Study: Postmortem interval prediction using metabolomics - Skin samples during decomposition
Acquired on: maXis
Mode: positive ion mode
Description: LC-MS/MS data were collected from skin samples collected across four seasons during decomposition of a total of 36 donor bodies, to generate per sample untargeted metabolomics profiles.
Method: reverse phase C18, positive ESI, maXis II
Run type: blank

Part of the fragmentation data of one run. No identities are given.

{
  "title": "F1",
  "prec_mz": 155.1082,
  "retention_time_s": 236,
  "ms2": [[81.0717, 0.222], [82.0372, 0.053], [93.0680, 0.164], [109.1007, 1.000], [111.0783, 0.167], [131.0477, 0.196], [137.1012, 0.190], [138.1072, 0.108]]
}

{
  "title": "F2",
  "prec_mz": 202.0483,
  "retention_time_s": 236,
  "ms2": [[99.0685, 0.129], [105.0287, 0.126], [109.0784, 0.034], [117.0918, 0.147], [145.1132, 0.029], [183.1508, 0.189], [189.0959, 0.131], [202.0449, 1.000]]
}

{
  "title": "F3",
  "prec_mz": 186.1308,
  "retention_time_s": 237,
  "ms2": [[93.0240, 0.324], [119.1471, 0.085], [127.0943, 0.291], [141.0896, 0.239], [155.0329, 0.150], [163.0878, 0.338], [163.1184, 0.718], [167.1168, 0.282], [168.1127, 0.221], [181.1230, 1.000], [182.0115, 0.108], [182.1330, 0.230], [182.9102, 0.056]]
}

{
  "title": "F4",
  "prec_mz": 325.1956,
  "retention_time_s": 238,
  "ms2": [[101.0519, 0.716], [109.1047, 0.730], [115.0755, 0.446], [127.0054, 0.406], [129.0912, 0.622], [141.1253, 0.419], [160.9705, 0.743], [185.1877, 1.000], [195.0722, 0.554], [205.0159, 0.500], [211.0615, 0.500], [227.1931, 0.487], [236.2376, 0.243], [257.1003, 0.595], [265.2591, 0.392], [283.2020, 0.527], [283.2471, 0.703], [284.2733, 0.541], [305.0406, 0.514], [307.2058, 0.730], [309.2282, 0.608], [323.2161, 0.243]]
}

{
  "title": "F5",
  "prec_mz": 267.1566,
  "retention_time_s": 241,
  "ms2": [[93.0608, 0.549], [93.0764, 0.570], [105.0671, 1.000], [133.0958, 0.204], [137.1348, 0.527], [162.1074, 0.624], [188.2140, 0.194], [191.1393, 0.409], [207.0290, 0.516], [207.1810, 0.473], [211.0466, 0.462], [211.1490, 0.516], [214.9284, 0.258], [215.1172, 0.624], [223.2047, 0.409], [229.0597, 0.495], [233.1963, 0.269], [245.0409, 0.775], [249.1410, 0.376], [263.0703, 0.527], [265.1342, 0.333]]
}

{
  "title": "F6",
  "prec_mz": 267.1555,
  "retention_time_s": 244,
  "ms2": [[109.0973, 0.099], [120.9668, 0.099], [121.0805, 0.125], [127.1538, 0.128], [163.1301, 0.125], [174.9691, 0.156], [182.9837, 0.055], [192.0970, 0.162], [197.0103, 0.232], [206.9962, 0.188], [208.0083, 0.142], [219.0707, 0.110], [245.0475, 0.139], [247.0844, 0.151], [248.0778, 0.058], [249.1413, 0.113], [265.1016, 0.119], [267.1534, 1.000]]
}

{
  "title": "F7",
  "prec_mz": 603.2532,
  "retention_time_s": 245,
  "ms2": [[216.0225, 0.064], [223.0328, 0.047], [236.9489, 0.058], [261.1118, 0.178], [262.1086, 0.077], [285.0572, 0.051], [291.0773, 0.046], [319.1507, 0.046], [337.1135, 0.101], [339.1833, 0.062], [364.3411, 0.048], [365.0001, 0.062], [365.1267, 1.000], [365.1894, 0.056], [366.0990, 0.165], [366.1341, 0.221], [367.1217, 0.062], [391.0627, 0.059], [409.0698, 0.074], [429.1870, 0.048], [437.0479, 0.059], [601.1851, 0.046]]
}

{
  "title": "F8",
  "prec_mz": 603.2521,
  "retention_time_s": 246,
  "ms2": [[207.0702, 0.070], [214.0900, 0.050], [214.9858, 0.054], [233.0785, 0.052], [250.1553, 0.064], [261.1125, 0.218], [261.9921, 0.054], [262.1201, 0.123], [289.0204, 0.050], [321.9082, 0.051], [337.0997, 0.210], [337.1927, 0.050], [339.2215, 0.056], [365.1334, 1.000], [366.1363, 0.268], [367.1221, 0.086], [379.1763, 0.050], [407.0586, 0.051], [443.1118, 0.049], [460.0952, 0.048], [525.0510, 0.058], [555.0657, 0.049]]
}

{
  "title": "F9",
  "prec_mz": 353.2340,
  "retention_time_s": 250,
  "ms2": [[169.0967, 0.115], [181.0885, 0.159], [196.0808, 0.074], [197.0820, 0.126], [202.1183, 0.145], [215.0068, 0.179], [223.1035, 0.083], [230.1340, 0.064], [241.1378, 0.166], [247.0968, 0.133], [251.1011, 0.078], [303.1917, 0.152], [310.1824, 0.131], [321.1763, 0.145], [325.1976, 0.133], [351.2095, 0.087], [353.2312, 1.000]]
}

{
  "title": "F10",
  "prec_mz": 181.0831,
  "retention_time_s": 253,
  "ms2": [[134.0185, 0.490], [139.0203, 0.173], [158.9673, 0.500], [159.9528, 0.413], [159.9768, 1.000], [162.0946, 0.702], [178.1090, 0.913]]
}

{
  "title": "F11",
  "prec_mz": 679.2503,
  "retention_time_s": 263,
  "ms2": [[337.1046, 0.491], [338.1050, 0.068], [339.1089, 0.021], [365.1369, 1.000], [366.1364, 0.220]]
}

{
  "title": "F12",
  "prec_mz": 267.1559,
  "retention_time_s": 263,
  "ms2": [[133.0976, 0.078], [155.1413, 0.090], [179.0459, 0.109], [207.1542, 0.116], [208.1292, 0.090], [217.0759, 0.081], [227.0154, 0.064], [243.0201, 0.059], [245.0474, 0.092], [247.0423, 0.106], [263.0636, 0.062], [267.1541, 1.000]]
}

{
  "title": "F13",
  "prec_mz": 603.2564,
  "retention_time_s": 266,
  "ms2": [[233.0779, 0.098], [241.0162, 0.073], [243.0926, 0.059], [261.0923, 0.153], [261.1086, 0.214], [262.1054, 0.117], [285.0526, 0.044], [292.1277, 0.069], [337.0971, 0.183], [338.0854, 0.066], [364.8832, 0.039], [365.0670, 0.119], [365.1357, 1.000], [366.0919, 0.054], [366.1360, 0.123], [391.1440, 0.077], [408.0578, 0.059], [409.0565, 0.055], [424.0948, 0.040], [429.1042, 0.061], [521.0789, 0.069], [543.2482, 0.053]]
}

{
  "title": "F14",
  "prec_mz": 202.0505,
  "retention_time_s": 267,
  "ms2": [[83.0387, 0.109], [103.0769, 0.130], [127.0758, 0.161], [161.1111, 0.137], [162.0203, 0.176], [177.9365, 0.158], [180.0090, 0.109], [200.1922, 0.104], [202.0511, 1.000]]
}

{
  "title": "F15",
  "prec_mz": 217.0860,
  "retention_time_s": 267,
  "ms2": [[105.0349, 1.000], [183.1039, 0.487], [195.0786, 0.513], [197.0063, 0.605], [199.0739, 0.487], [215.0194, 0.638], [217.0842, 0.538]]
}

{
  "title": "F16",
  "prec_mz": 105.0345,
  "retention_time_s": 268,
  "ms2": [[105.0348, 1.000], [105.1203, 0.049], [105.2385, 0.057], [105.3672, 0.110]]
}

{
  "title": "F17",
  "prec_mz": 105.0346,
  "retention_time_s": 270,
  "ms2": [[105.0333, 1.000]]
}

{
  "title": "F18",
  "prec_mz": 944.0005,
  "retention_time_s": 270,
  "ms2": [[155.0785, 0.091], [165.0917, 0.059], [224.0548, 0.107], [261.1116, 0.061], [337.0889, 0.073], [358.9859, 0.067], [427.1254, 0.095], [444.0215, 0.062], [445.2385, 0.055], [445.9257, 0.056], [493.3333, 0.055], [566.9310, 0.064], [581.9130, 0.059], [598.9854, 0.055], [658.8615, 0.067], [663.3083, 0.068], [664.3731, 0.065], [732.5207, 0.068], [737.1893, 0.068], [815.4546, 0.071], [839.4283, 0.064], [943.9960, 1.000]]
}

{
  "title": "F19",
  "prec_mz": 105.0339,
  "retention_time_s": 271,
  "ms2": [[105.0363, 1.000], [105.0646, 0.113]]
}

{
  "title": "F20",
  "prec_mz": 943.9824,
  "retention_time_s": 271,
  "ms2": [[165.1314, 0.603], [245.0276, 0.730], [254.0773, 0.651], [261.1091, 0.603], [263.1790, 0.889], [265.1514, 0.540], [325.2267, 0.746], [337.1077, 1.000], [339.1426, 0.365], [503.2222, 0.429], [525.1337, 0.683], [620.7850, 0.413], [626.0197, 0.413], [675.3220, 0.698], [705.3854, 0.587], [710.0669, 0.555], [721.9654, 0.571], [760.9084, 0.841], [817.9879, 0.540], [901.7428, 0.413], [931.9964, 0.698], [942.2700, 0.444]]
}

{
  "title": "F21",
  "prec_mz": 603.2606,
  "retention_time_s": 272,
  "ms2": [[233.0814, 0.110], [247.0882, 0.068], [261.1116, 0.654], [262.1108, 0.108], [269.0967, 0.097], [273.1477, 0.069], [275.1061, 0.084], [337.0314, 0.084], [337.1009, 0.410], [339.1186, 0.076], [365.0712, 0.128], [365.1244, 1.000], [366.0457, 0.107], [366.1125, 0.136], [366.1552, 0.179], [405.1489, 0.149], [409.0219, 0.071], [409.0576, 0.178], [429.1265, 0.079], [445.0832, 0.086], [557.2029, 0.078], [569.0190, 0.082]]
}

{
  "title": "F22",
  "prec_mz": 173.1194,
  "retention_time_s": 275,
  "ms2": [[95.0838, 0.136], [99.0774, 0.198], [109.1067, 0.206], [149.9360, 0.144], [150.0086, 0.245], [151.0172, 0.261], [155.1056, 0.377], [156.1080, 0.261], [173.1195, 1.000]]
}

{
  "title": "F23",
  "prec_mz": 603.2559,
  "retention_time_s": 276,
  "ms2": [[138.1066, 0.047], [198.9935, 0.045], [217.0832, 0.063], [218.1379, 0.055], [233.0289, 0.044], [243.0980, 0.049], [261.1112, 0.274], [262.7843, 0.041], [291.0667, 0.041], [337.0929, 0.074], [337.1160, 0.081], [338.0955, 0.054], [352.0854, 0.054], [363.2161, 0.052], [365.1394, 1.000], [366.1346, 0.207], [367.1317, 0.065], [373.1929, 0.060], [391.0683, 0.052], [395.0740, 0.064], [589.0502, 0.075], [600.2283, 0.045]]
}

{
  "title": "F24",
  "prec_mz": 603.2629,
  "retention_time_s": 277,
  "ms2": [[173.1033, 0.062], [234.0792, 0.050], [249.1217, 0.047], [255.1041, 0.060], [261.0032, 0.050], [261.0704, 0.123], [261.1072, 0.270], [261.1464, 0.062], [262.0762, 0.060], [262.1038, 0.043], [276.1833, 0.053], [289.0709, 0.049], [303.0754, 0.053], [337.0938, 0.181], [338.1026, 0.063], [347.2259, 0.056], [364.9188, 0.051], [365.0530, 0.058], [365.1366, 1.000], [366.1457, 0.219], [394.2142, 0.043], [408.0314, 0.083]]
}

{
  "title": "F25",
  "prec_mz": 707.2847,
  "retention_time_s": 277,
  "ms2": [[259.0893, 0.028], [259.8782, 0.043], [264.9905, 0.039], [265.1528, 0.041], [337.1068, 0.135], [338.1029, 0.073], [348.9684, 0.048], [364.1581, 0.033], [365.0738, 0.196], [365.1300, 1.000], [366.0760, 0.051], [366.1357, 0.349], [367.1007, 0.043], [367.1552, 0.068], [367.1958, 0.028], [374.0692, 0.045], [393.1439, 0.049], [393.2807, 0.029], [455.1646, 0.030], [503.0850, 0.034], [536.1577, 0.030], [549.0834, 0.028]]
}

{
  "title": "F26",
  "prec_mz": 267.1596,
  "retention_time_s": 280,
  "ms2": [[123.0993, 0.292], [125.1006, 0.540], [197.1716, 0.336], [205.2057, 0.363], [214.9904, 0.495], [231.0139, 0.336], [243.0382, 0.495], [245.0501, 0.159], [249.0910, 0.566], [249.1463, 0.310], [261.1030, 0.487], [263.0661, 1.000], [265.1424, 0.292]]
}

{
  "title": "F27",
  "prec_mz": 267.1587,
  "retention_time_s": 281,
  "ms2": [[105.0335, 0.090], [135.1240, 0.116], [179.1331, 0.076], [186.1278, 0.118], [207.1025, 0.087], [209.1159, 0.074], [210.1012, 0.072], [223.1117, 0.112], [227.1222, 0.118], [233.0392, 0.063], [233.0667, 0.080], [245.0406, 0.038], [247.0936, 0.159], [251.2040, 0.076], [263.0815, 0.083], [265.0854, 0.101], [265.2335, 0.119], [267.1549, 1.000]]
}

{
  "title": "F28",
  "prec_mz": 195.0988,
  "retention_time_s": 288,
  "ms2": [[195.1014, 1.000], [195.1416, 0.105], [195.5784, 0.024]]
}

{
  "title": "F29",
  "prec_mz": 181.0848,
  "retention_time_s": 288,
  "ms2": [[97.9839, 0.259], [115.9927, 0.319], [159.9747, 0.204], [167.0261, 0.116], [181.0826, 1.000]]
}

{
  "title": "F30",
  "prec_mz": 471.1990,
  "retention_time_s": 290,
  "ms2": [[102.0347, 0.120], [160.9955, 0.115], [233.0821, 0.310], [234.0829, 0.088], [235.0566, 0.045], [259.0980, 0.076], [261.0422, 0.069], [261.1062, 1.000], [261.1891, 0.045], [262.1162, 0.207], [262.8586, 0.034], [263.0869, 0.072], [263.1267, 0.081], [270.1014, 0.074], [277.0563, 0.062], [300.9989, 0.044], [337.1009, 0.064], [370.4482, 0.069], [395.1006, 0.056], [446.1179, 0.104], [452.2599, 0.084], [469.2779, 0.074]]
}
